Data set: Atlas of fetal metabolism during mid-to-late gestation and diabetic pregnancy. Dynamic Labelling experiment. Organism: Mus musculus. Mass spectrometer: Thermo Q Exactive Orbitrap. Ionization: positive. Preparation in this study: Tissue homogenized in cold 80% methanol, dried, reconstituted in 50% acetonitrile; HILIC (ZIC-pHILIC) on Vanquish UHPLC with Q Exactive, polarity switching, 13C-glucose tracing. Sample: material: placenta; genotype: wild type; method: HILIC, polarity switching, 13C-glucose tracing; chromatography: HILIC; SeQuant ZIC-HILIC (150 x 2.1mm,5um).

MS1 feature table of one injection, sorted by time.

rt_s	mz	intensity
1343	262.143	3.6e3
1343	240.170	3.4e3
1343	372.032	3.0e3
1346	296.925	5.8e4
1346	140.971	4.9e4
1346	378.873	1.5e4
1346	400.855	1.1e4
1346	422.863	1.0e4
1346	360.863	1.0e4
1346	200.950	9.7e3
1346	128.082	4.8e3
1346	266.914	4.4e3
1346	153.065	4.4e3
1346	344.226	3.8e3
1346	103.087	3.4e3
1346	232.117	2.6e3
1346	250.057	2.5e3
1346	137.065	2.5e3
1349	344.886	5.7e3
1349	95.040	3.8e3
1349	209.128	3.3e3
1349	206.066	3.2e3
1349	194.136	2.8e3
1353	218.948	4.3e4
1353	300.896	1.5e4
1353	444.845	8.4e3
1353	240.942	6.3e3
1353	300.909	4.7e3
1353	572.790	3.7e3
1353	87.044	3.6e3
1353	213.111	2.8e3
1353	438.853	2.5e3
1356	240.930	1.5e4
1356	362.896	1.5e4
1356	306.901	8.8e3
1356	322.878	8.3e3
1356	366.868	7.9e3
1356	422.837	5.9e3
1356	550.810	5.9e3
1356	466.826	5.7e3
